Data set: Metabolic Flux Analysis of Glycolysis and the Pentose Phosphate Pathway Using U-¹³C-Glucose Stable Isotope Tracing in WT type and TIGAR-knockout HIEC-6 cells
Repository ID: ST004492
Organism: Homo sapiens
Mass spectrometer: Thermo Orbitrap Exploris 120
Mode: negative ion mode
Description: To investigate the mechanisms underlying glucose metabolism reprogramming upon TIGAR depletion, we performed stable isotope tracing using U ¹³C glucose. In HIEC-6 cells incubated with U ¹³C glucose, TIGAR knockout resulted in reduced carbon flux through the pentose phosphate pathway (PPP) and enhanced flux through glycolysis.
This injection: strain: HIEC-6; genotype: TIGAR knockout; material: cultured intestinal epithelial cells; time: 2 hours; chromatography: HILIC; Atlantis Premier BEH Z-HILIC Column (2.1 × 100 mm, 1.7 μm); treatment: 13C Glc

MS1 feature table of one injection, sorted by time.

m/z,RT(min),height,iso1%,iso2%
189.0517,5.98,8.9e5,10,-
273.8831,5.98,7.0e5,11,7
132.9002,5.98,3.3e5,-,-
117.9290,5.99,1.0e6,-,-
135.8948,5.99,7.3e5,-,-
402.9948,5.99,3.0e5,-,-
203.0673,5.99,4.8e5,12,-
302.9926,5.99,1.9e5,-,-
136.8917,6.00,1.8e6,-,-
350.8604,6.00,3.2e5,-,-
274.8798,6.00,3.1e5,-,-
270.8887,6.00,2.0e5,-,-
238.9688,6.00,2.0e5,-,-
168.0431,6.01,4.3e5,-,-
236.9712,6.02,1.2e6,-,-
136.8917,6.02,1.9e6,-,-
192.9114,6.02,1.3e6,-,-
327.0705,6.02,2.6e5,-,-
314.9301,6.02,2.3e5,-,-
319.0436,6.02,4.4e5,-,-
177.9031,6.03,3.7e5,-,-
132.0302,6.03,3.4e5,-,-
130.0874,6.03,1.9e5,-,-
141.0169,6.03,1.1e6,-,-
177.8952,6.03,1.7e5,-,-
196.9026,6.04,5.4e5,-,-
99.9257,6.04,3.5e5,-,-
242.0799,6.04,4.8e5,10,-
168.9893,6.04,4.1e5,-,-
115.0037,6.04,3.0e5,-,-
158.9391,6.05,1.2e6,-,-
236.9528,6.05,9.5e5,-,-
191.0198,6.05,5.0e5,9,-
118.9269,6.05,4.4e5,-,-
111.0088,6.05,2.0e5,-,-
133.0143,6.05,7.7e5,-,-
536.0689,6.05,6.9e5,18,5
194.9116,6.05,2.1e5,-,-
99.9257,6.06,4.3e5,-,-
158.9391,6.06,1.2e6,-,-
236.9768,6.06,3.3e5,-,-
133.0144,6.07,6.9e5,7,16
117.9287,6.07,1.6e6,9,-
114.9341,6.07,7.6e5,-,-
196.9045,6.07,3.3e5,-,-
176.8952,6.08,1.2e6,-,-
168.9893,6.09,5.0e5,-,-
192.9114,6.10,1.4e6,-,-
196.9100,6.10,4.4e5,-,-
319.0436,6.10,4.0e5,9,-
168.0431,6.10,1.2e6,-,-
176.8953,6.10,1.1e6,-,-
191.9838,6.10,5.3e5,-,-
330.9297,6.11,1.9e5,-,-
135.8948,6.11,7.3e5,-,-
331.9276,6.11,3.1e5,-,-
194.9010,6.11,2.7e5,-,-
199.8510,6.12,1.2e6,-,-
364.9677,6.12,8.7e5,14,4
141.0169,6.12,8.5e5,-,-
198.8931,6.12,1.9e5,-,-
516.1067,6.12,1.4e6,15,8
194.9270,6.12,3.0e5,-,-
200.8587,6.12,1.8e5,-,-
538.0888,6.12,1.7e5,-,-
158.9391,6.13,1.1e6,-,-
274.8722,6.13,1.0e6,-,-
132.9002,6.13,3.9e5,-,-
215.8595,6.13,3.6e5,-,-
200.8512,6.13,3.0e5,-,-
218.8519,6.13,1.5e6,-,-
194.9274,6.13,1.0e6,-,-
259.8394,6.13,8.7e5,-,-
197.8855,6.13,6.9e5,15,-
179.8825,6.13,4.8e5,-,-
174.9374,6.13,3.7e5,-,-
318.8675,6.13,2.8e5,23,-
213.8988,6.13,2.6e5,-,-
194.8911,6.13,2.5e5,-,-
120.0316,6.13,2.2e5,-,-
198.8811,6.13,2.2e5,-,-
198.8838,6.13,2.1e5,-,-
374.7973,6.13,2.0e5,23,-
614.0740,6.13,1.8e5,-,-
276.8205,6.14,1.3e6,-,-
292.8367,6.14,1.3e6,18,-
278.8095,6.14,5.4e5,24,-
197.8950,6.14,5.0e5,-,-
178.8843,6.14,4.8e5,-,-
372.8084,6.14,4.5e5,24,12
277.8206,6.14,4.4e5,-,-
98.9559,6.14,3.9e5,-,-
314.7846,6.14,3.5e5,25,-
180.8421,6.14,2.7e5,-,-
256.8616,6.14,2.3e5,-,-
354.7978,6.14,2.0e5,-,-
274.8260,6.14,1.7e5,-,-
199.8510,6.14,1.3e6,-,-
99.9257,6.14,4.2e5,-,-
132.9002,6.14,3.6e5,-,-
178.8441,6.14,3.0e5,-,-
336.8781,6.14,2.2e5,-,-
404.9043,6.14,2.0e5,33,-
135.8948,6.15,9.8e5,7,-
588.0750,6.15,5.3e5,25,-
98.9491,6.15,4.2e5,-,-
82.9541,6.15,3.9e5,-,-
316.8901,6.15,3.3e5,-,-
594.0951,6.16,5.8e5,12,-
137.8919,6.16,3.1e5,-,-
117.9287,6.16,1.7e6,-,-
96.9696,6.16,1.3e6,-,-
194.9002,6.17,1.8e5,-,-
141.0169,6.18,1.0e6,-,-
132.9002,6.18,3.6e5,-,-
78.9590,6.19,1.0e6,-,-
168.9893,6.19,5.1e5,-,-
168.0431,6.19,3.4e5,10,-
177.8952,6.19,1.9e5,-,-
118.9183,6.20,1.9e5,-,-
176.8953,6.20,1.1e6,-,-
274.8799,6.20,2.6e5,16,-
78.9590,6.21,1.1e6,-,-
194.9087,6.21,4.5e5,-,-
350.8604,6.21,2.3e5,-,-
485.1988,6.21,7.5e5,21,-
259.0224,6.21,4.7e5,5,-
481.9977,6.21,4.4e5,-,-
96.9696,6.22,1.1e6,-,-
78.9590,6.22,1.5e6,-,-
132.9002,6.22,2.9e5,-,-
134.0472,6.23,7.5e5,-,-
197.8949,6.23,4.3e5,-,-
192.9114,6.24,9.0e5,-,-
275.0885,6.24,2.9e5,-,-
187.9957,6.24,1.9e5,-,-
304.9790,6.24,5.4e5,20,-
566.9254,6.24,4.6e5,-,-
287.9210,6.24,3.4e5,-,-
426.8537,6.24,3.1e5,-,-
275.8722,6.24,3.0e5,20,-
573.8972,6.24,2.1e5,-,-
193.0263,6.24,1.7e5,-,-
158.9391,6.25,1.3e6,-,-
280.4504,6.25,8.8e5,12,-
545.4321,6.25,4.3e5,77,-
549.9523,6.25,2.8e5,-,-
583.8902,6.25,2.7e5,41,-
544.9330,6.25,2.1e5,-,-
444.9341,6.25,2.0e5,-,-
565.4148,6.25,2.0e5,51,-
810.4210,6.25,1.9e5,61,-
499.9526,6.25,1.9e5,-,-
346.0558,6.25,1.8e5,-,-
556.4235,6.25,1.7e5,-,-
527.9703,6.25,1.5e6,11,-
482.9395,6.25,1.0e6,-,-
660.8832,6.25,4.2e5,32,-
297.8203,6.25,2.6e5,-,-
625.9340,6.25,2.4e5,-,-
534.9474,6.25,2.1e5,32,-
179.8844,6.25,1.9e5,-,-
519.4813,6.25,1.9e5,-,-
816.9047,6.25,1.9e5,73,-
799.4310,6.25,1.9e5,85,-
191.0197,6.25,1.2e6,9,21
201.0255,6.25,1.1e6,12,17
392.9033,6.25,8.4e5,15,-
427.8514,6.25,5.6e5,-,-
562.4072,6.25,5.2e5,-,-
410.9139,6.25,4.4e5,16,-
431.0389,6.25,3.7e5,-,-
533.9483,6.25,3.4e5,-,-
609.9608,6.25,3.2e5,-,-
605.9134,6.25,2.9e5,29,26
815.9052,6.25,1.9e5,128,-
643.9113,6.25,1.8e5,-,-
500.9500,6.25,1.8e5,45,-
274.8722,6.26,1.8e6,-,-
263.4753,6.26,1.6e6,21,-
280.9493,6.26,1.5e6,21,-
217.0030,6.26,9.1e5,-,-
567.9229,6.26,8.2e5,24,-
621.9293,6.26,7.4e5,-,-
481.9419,6.26,6.5e5,-,-
622.9270,6.26,6.2e5,47,10
194.9007,6.26,5.8e5,-,-
516.9731,6.26,5.7e5,45,-
563.4056,6.26,3.1e5,-,-
603.9564,6.26,2.6e5,-,-
283.4577,6.26,2.4e5,-,-
265.9836,6.26,2.2e5,-,-
510.0017,6.26,2.0e5,-,-
573.3985,6.26,1.9e5,50,-
826.8936,6.26,1.8e5,159,-
547.9409,6.26,1.7e5,55,-
218.9422,6.26,5.3e5,-,-
111.0088,6.26,4.6e5,-,-
534.4475,6.26,4.4e5,16,-
592.9957,6.26,3.9e5,24,-
